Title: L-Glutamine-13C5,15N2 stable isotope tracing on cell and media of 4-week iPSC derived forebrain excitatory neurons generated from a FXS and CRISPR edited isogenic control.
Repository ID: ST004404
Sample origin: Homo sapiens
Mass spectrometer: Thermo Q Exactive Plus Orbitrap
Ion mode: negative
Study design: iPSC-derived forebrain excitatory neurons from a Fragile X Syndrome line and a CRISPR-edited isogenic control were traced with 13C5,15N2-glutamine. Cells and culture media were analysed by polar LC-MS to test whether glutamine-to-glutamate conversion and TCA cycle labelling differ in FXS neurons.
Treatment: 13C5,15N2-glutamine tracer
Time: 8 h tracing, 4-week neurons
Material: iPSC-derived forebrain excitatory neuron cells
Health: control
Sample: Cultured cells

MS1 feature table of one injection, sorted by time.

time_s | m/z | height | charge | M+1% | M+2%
841 | 152.082 | 7.3e4 | - | - | -
841 | 199.098 | 7.2e4 | - | - | -
841 | 245.079 | 6.8e4 | - | - | -
841 | 249.090 | 6.7e4 | - | - | -
841 | 269.080 | 6.6e4 | - | - | -
841 | 280.096 | 6.5e4 | - | - | -
841 | 235.084 | 6.4e4 | - | - | -
841 | 123.066 | 6.2e4 | - | - | -
841 | 252.090 | 5.8e4 | - | - | -
843 | 137.071 | 9.3e4 | - | - | -
843 | 218.104 | 9.2e4 | - | - | -
843 | 215.057 | 8.8e4 | - | - | -
843 | 192.088 | 7.0e4 | - | - | -
843 | 145.040 | 6.3e4 | - | - | -
846 | 220.084 | 1.2e5 | - | - | -
846 | 135.038 | 8.3e4 | - | - | -
846 | 112.003 | 8.2e4 | - | - | -
846 | 281.116 | 6.7e4 | - | - | -
847 | 117.020 | 3.2e5 | - | - | -
847 | 203.057 | 2.2e5 | - | - | -
847 | 135.019 | 2.0e5 | - | - | -
847 | 143.035 | 1.7e5 | - | - | -
847 | 79.029 | 1.2e5 | - | - | -
847 | 84.019 | 1.2e5 | - | - | -
847 | 146.046 | 1.2e5 | - | - | -
847 | 94.040 | 1.2e5 | - | - | -
847 | 188.046 | 8.8e4 | - | - | -
847 | 84.027 | 8.6e4 | - | - | -
847 | 119.035 | 8.4e4 | - | - | -
847 | 124.014 | 8.4e4 | - | - | -
847 | 217.084 | 8.2e4 | - | - | -
847 | 76.987 | 8.1e4 | - | - | -
847 | 168.077 | 7.7e4 | - | - | -
847 | 156.041 | 7.4e4 | - | - | -
847 | 204.077 | 6.3e4 | - | - | -
847 | 201.041 | 6.2e4 | - | - | -
847 | 93.027 | 5.8e4 | - | - | -
847 | 134.054 | 5.7e4 | - | - | -
848 | 197.083 | 1.0e5 | - | - | -
848 | 206.068 | 9.6e4 | - | - | -
848 | 96.044 | 9.6e4 | - | - | -
848 | 106.048 | 7.9e4 | - | - | -
848 | 239.069 | 7.8e4 | - | - | -
848 | 160.070 | 7.7e4 | - | - | -
848 | 149.082 | 7.3e4 | - | - | -
848 | 164.057 | 7.2e4 | - | - | -
848 | 121.003 | 6.9e4 | - | - | -
848 | 248.079 | 6.7e4 | - | - | -
848 | 181.051 | 6.5e4 | - | - | -
848 | 195.051 | 6.1e4 | - | - | -
848 | 102.018 | 5.9e4 | - | - | -
848 | 139.061 | 5.9e4 | - | - | -
848 | 111.008 | 5.7e4 | - | - | -
851 | 155.946 | 6.1e4 | - | - | -
851 | 97.028 | 5.9e4 | - | - | -
856 | 156.942 | 1.0e5 | - | - | -
856 | 178.933 | 8.7e4 | - | - | -
857 | 188.939 | 7.8e4 | - | - | -
859 | 187.073 | 7.1e4 | - | - | -
859 | 151.039 | 6.4e4 | - | - | -
859 | 76.987 | 5.7e4 | - | - | -
860 | 158.126 | 8.7e4 | - | - | -
864 | 148.961 | 6.2e4 | - | - | -
864 | 132.983 | 6.0e4 | - | - | -
864 | 208.934 | 5.7e4 | - | - | -
866 | 117.020 | 2.7e5 | - | - | -
866 | 215.068 | 7.9e4 | - | - | -
866 | 144.066 | 7.3e4 | - | - | -
866 | 140.034 | 6.8e4 | - | - | -
866 | 168.077 | 6.7e4 | - | - | -
866 | 165.019 | 6.6e4 | - | - | -
866 | 124.014 | 6.5e4 | - | - | -
866 | 122.043 | 6.3e4 | - | - | -
866 | 160.070 | 6.0e4 | - | - | -
867 | 246.100 | 1.2e5 | - | - | -
867 | 135.038 | 9.3e4 | - | - | -
867 | 227.069 | 8.8e4 | - | - | -
867 | 167.045 | 8.6e4 | - | - | -
867 | 164.065 | 7.7e4 | - | - | -
867 | 233.068 | 7.0e4 | - | - | -
867 | 204.913 | 6.9e4 | - | - | -
867 | 158.054 | 6.8e4 | - | - | -
867 | 197.057 | 6.8e4 | - | - | -
867 | 239.069 | 6.6e4 | - | - | -
867 | 151.075 | 6.6e4 | - | - | -
867 | 99.008 | 6.4e4 | - | - | -
867 | 195.051 | 6.4e4 | - | - | -
867 | 108.032 | 6.3e4 | - | - | -
867 | 217.084 | 6.3e4 | - | - | -
867 | 257.080 | 5.7e4 | - | - | -
867 | 123.066 | 5.7e4 | - | - | -
867 | 214.109 | 5.7e4 | - | - | -
873 | 117.019 | 1.5e5 | - | - | -
873 | 213.186 | 1.1e5 | - | - | -
873 | 82.945 | 6.0e4 | - | - | -
873 | 197.083 | 5.9e4 | - | - | -
875 | 97.003 | 9.8e4 | - | - | -
875 | 127.075 | 8.1e4 | - | - | -
875 | 127.014 | 7.4e4 | - | - | -
875 | 129.029 | 6.3e4 | - | - | -
